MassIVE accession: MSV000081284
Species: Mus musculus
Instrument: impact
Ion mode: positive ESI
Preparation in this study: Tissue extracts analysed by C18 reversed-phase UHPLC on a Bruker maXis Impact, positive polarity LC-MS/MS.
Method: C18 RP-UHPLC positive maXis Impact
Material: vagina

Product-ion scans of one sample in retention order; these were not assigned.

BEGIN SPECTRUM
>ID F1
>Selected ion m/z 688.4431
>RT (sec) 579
#M/Z | rel_int
688.4465 | 1000
686.4483 | 66
685.7361 | 33
685.4319 | 81
644.4098 | 36
313.2702 | 39
282.2725 | 55
250.2448 | 45
226.9475 | 71
184.0681 | 148
END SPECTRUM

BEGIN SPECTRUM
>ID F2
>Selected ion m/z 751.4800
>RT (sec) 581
#M/Z | rel_int
751.4828 | 1000
749.5026 | 111
748.7816 | 49
567.4301 | 78
184.0690 | 435
146.9782 | 55
86.0863 | 49
END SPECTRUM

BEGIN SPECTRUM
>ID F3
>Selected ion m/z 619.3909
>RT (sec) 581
#M/Z | rel_int
619.3938 | 324
617.3939 | 63
558.0062 | 331
540.9963 | 71
539.9938 | 1000
477.9793 | 394
475.9865 | 196
455.9789 | 200
415.9667 | 115
413.9679 | 120
395.9573 | 61
393.9622 | 159
353.9504 | 80
331.9455 | 112
END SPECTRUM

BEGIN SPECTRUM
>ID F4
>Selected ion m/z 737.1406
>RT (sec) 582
#M/Z | rel_int
737.1398 | 1000
735.5136 | 68
735.4678 | 42
734.4470 | 53
734.1140 | 44
599.4842 | 51
598.4766 | 204
597.4753 | 323
597.4221 | 70
437.1951 | 48
311.2525 | 142
226.9453 | 129
184.0693 | 70
164.0048 | 51
END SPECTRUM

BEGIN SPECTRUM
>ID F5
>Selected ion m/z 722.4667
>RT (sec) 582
#M/Z | rel_int
722.4658 | 1000
720.4446 | 41
720.1093 | 39
719.7725 | 97
719.5425 | 35
719.4501 | 82
665.4528 | 68
664.4534 | 391
541.4641 | 83
540.4634 | 298
243.9306 | 39
226.9438 | 74
184.0696 | 197
146.9765 | 82
END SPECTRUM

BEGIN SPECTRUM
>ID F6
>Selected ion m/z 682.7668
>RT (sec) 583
#M/Z | rel_int
682.7653 | 1000
680.4493 | 128
679.4498 | 135
659.7646 | 140
659.4253 | 323
659.0869 | 242
658.7562 | 466
645.3640 | 117
311.2851 | 487
297.2738 | 242
283.2521 | 265
END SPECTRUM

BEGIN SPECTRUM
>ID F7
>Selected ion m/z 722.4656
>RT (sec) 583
#M/Z | rel_int
722.4656 | 1000
720.4627 | 42
719.4407 | 75
665.4556 | 62
664.4500 | 281
541.4649 | 79
540.4657 | 293
490.8027 | 37
386.2639 | 40
184.0675 | 193
146.9773 | 83
END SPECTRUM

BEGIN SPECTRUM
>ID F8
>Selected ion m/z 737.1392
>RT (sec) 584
#M/Z | rel_int
737.1381 | 1000
735.4811 | 120
734.4603 | 44
599.4872 | 56
598.4762 | 133
597.4745 | 481
375.2440 | 42
330.2679 | 46
312.2498 | 64
311.2489 | 184
226.9427 | 47
184.0688 | 111
164.0058 | 42
111.1141 | 54
END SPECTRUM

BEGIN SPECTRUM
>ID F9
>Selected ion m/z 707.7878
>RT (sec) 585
#M/Z | rel_int
707.7908 | 1000
705.4616 | 66
705.1007 | 95
704.7648 | 70
528.4620 | 40
390.8492 | 40
311.2835 | 31
226.9478 | 35
184.0691 | 78
END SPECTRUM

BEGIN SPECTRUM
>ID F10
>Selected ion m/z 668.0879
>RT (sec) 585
#M/Z | rel_int
668.0884 | 1000
666.5200 | 315
664.9264 | 52
645.0845 | 63
644.7543 | 107
644.4190 | 328
644.0842 | 304
389.2289 | 73
333.1903 | 159
312.2894 | 111
311.2875 | 713
226.9415 | 121
195.1321 | 98
158.9580 | 80
END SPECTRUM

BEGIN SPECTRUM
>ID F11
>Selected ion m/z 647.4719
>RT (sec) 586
#M/Z | rel_int
647.4710 | 1000
645.8926 | 25
645.4240 | 66
645.3531 | 35
645.0902 | 205
644.7539 | 410
644.4185 | 553
644.0866 | 421
629.4038 | 29
391.2379 | 76
336.2119 | 40
335.2103 | 89
330.8835 | 22
164.9160 | 33
END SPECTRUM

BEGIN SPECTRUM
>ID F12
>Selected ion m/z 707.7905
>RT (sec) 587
#M/Z | rel_int
707.7920 | 1000
705.4786 | 50
705.4346 | 41
705.0987 | 59
704.7825 | 44
687.7763 | 31
652.4523 | 40
528.4594 | 72
430.8425 | 32
184.0689 | 59
END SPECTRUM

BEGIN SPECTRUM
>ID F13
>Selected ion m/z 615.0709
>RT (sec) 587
#M/Z | rel_int
615.0684 | 1000
613.4268 | 84
613.1274 | 52
612.9212 | 41
612.4119 | 41
611.9095 | 64
611.4099 | 25
322.8575 | 24
275.1556 | 25
END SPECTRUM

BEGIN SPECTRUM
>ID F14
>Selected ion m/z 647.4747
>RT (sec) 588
#M/Z | rel_int
647.4742 | 1000
645.8989 | 15
645.4193 | 44
645.0897 | 67
644.7544 | 148
644.4202 | 218
644.0842 | 163
629.4172 | 17
391.2390 | 58
336.2168 | 16
335.2108 | 95
330.8778 | 15
313.2700 | 18
164.9202 | 17
END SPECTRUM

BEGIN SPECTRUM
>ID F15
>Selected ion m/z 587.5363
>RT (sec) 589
#M/Z | rel_int
587.5374 | 1000
585.7171 | 30
585.3890 | 47
584.8834 | 22
584.1201 | 36
518.3184 | 21
390.8441 | 24
322.8598 | 24
158.9650 | 35
END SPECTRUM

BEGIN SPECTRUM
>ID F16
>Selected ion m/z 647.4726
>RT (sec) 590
#M/Z | rel_int
647.4734 | 1000
645.4536 | 41
645.4222 | 32
645.0944 | 41
644.7598 | 90
644.4154 | 139
644.0825 | 89
392.2393 | 29
391.2374 | 74
335.2116 | 111
330.8808 | 32
226.9453 | 29
164.9175 | 21
158.9594 | 26
END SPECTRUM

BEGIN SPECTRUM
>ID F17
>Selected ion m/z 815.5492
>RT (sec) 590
#M/Z | rel_int
815.5472 | 1000
814.0244 | 13
813.5364 | 14
812.5716 | 14
812.5169 | 16
771.1749 | 12
760.4455 | 13
673.5105 | 14
564.3806 | 12
447.2746 | 13
207.9934 | 68
185.0705 | 28
184.0690 | 204
146.9775 | 13
END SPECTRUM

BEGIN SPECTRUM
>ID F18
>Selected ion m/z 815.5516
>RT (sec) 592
#M/Z | rel_int
815.5473 | 1000
813.5541 | 20
813.5111 | 18
812.5393 | 23
771.1575 | 34
761.4681 | 29
673.4995 | 22
637.4631 | 30
207.9937 | 31
184.0696 | 269
END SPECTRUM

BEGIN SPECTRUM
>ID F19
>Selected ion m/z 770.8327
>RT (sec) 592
#M/Z | rel_int
770.8344 | 1000
430.8999 | 89
385.2651 | 136
362.9154 | 84
361.2688 | 89
341.2949 | 82
311.3064 | 68
310.3059 | 64
294.9340 | 81
226.9469 | 881
184.0688 | 917
158.9606 | 84
END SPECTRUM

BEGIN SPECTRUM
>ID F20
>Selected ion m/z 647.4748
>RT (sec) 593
#M/Z | rel_int
647.4708 | 615
645.4583 | 1000
644.4717 | 24
644.4185 | 59
644.0839 | 44
391.2360 | 30
389.2216 | 54
335.2108 | 86
333.1960 | 42
330.8869 | 37
313.2697 | 47
226.9458 | 23
158.9623 | 27
90.9741 | 24
END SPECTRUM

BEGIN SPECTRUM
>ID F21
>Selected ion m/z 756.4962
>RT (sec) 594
#M/Z | rel_int
756.4921 | 1000
753.4674 | 47
717.4385 | 49
226.9449 | 39
216.9151 | 39
184.0695 | 409
158.9619 | 41
END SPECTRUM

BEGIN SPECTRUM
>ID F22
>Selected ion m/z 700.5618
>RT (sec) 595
#M/Z | rel_int
697.6362 | 38
682.5515 | 89
678.4444 | 46
521.5037 | 78
520.5002 | 166
502.4898 | 54
312.2928 | 67
311.2896 | 92
282.2736 | 155
265.2666 | 196
264.2633 | 1000
252.2645 | 99
226.9454 | 94
184.0691 | 114
END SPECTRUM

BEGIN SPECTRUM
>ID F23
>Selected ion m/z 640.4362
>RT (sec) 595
#M/Z | rel_int
640.4369 | 1000
638.7404 | 213
638.6801 | 48
638.6072 | 45
620.8959 | 49
615.0724 | 92
614.7341 | 62
390.8473 | 79
333.1982 | 53
322.8602 | 69
226.9458 | 55
END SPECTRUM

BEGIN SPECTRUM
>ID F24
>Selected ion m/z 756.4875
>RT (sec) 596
#M/Z | rel_int
756.4907 | 1000
754.4734 | 41
753.8062 | 76
226.9471 | 74
184.0700 | 301
END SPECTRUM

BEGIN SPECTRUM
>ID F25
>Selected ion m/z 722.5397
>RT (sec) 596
#M/Z | rel_int
722.5418 | 1000
719.5245 | 9
719.4641 | 10
666.4644 | 10
664.4500 | 26
656.4855 | 12
655.4822 | 12
541.4680 | 11
540.4667 | 31
311.2868 | 10
226.9469 | 38
184.0686 | 24
158.9598 | 11
END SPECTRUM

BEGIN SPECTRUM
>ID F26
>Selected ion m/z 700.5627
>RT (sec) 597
#M/Z | rel_int
697.6372 | 91
682.5552 | 76
678.4378 | 74
678.1134 | 68
521.5001 | 73
520.5020 | 168
312.2914 | 137
311.2894 | 136
282.2737 | 137
265.2670 | 220
264.2638 | 1000
252.2624 | 94
226.9467 | 269
184.0693 | 208
END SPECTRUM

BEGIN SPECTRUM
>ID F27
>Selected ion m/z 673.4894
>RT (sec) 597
#M/Z | rel_int
673.4879 | 521
671.4744 | 1000
649.7864 | 25
649.4276 | 27
649.0959 | 73
648.7507 | 81
392.2383 | 26
391.2394 | 48
389.2286 | 79
335.2079 | 45
334.1967 | 31
333.1958 | 123
226.9509 | 46
184.0704 | 37
END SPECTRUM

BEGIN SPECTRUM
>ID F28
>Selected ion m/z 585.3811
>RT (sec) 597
#M/Z | rel_int
585.3839 | 1000
583.3958 | 52
243.9393 | 110
226.9441 | 147
158.9619 | 149
END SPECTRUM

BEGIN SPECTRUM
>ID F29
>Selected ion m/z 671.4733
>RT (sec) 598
#M/Z | rel_int
671.4733 | 1000
669.4492 | 32
668.4352 | 27
649.7443 | 31
649.4258 | 58
649.0898 | 105
648.7579 | 98
390.2350 | 28
389.2251 | 72
339.2809 | 41
335.2141 | 24
333.1964 | 121
265.9568 | 25
226.9444 | 45
END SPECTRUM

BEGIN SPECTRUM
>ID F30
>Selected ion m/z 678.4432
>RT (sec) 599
#M/Z | rel_int
678.4446 | 1000
675.4923 | 87
675.4175 | 90
311.2839 | 169
297.2755 | 66
282.2731 | 53
264.2639 | 125
184.0681 | 131
158.9599 | 90
END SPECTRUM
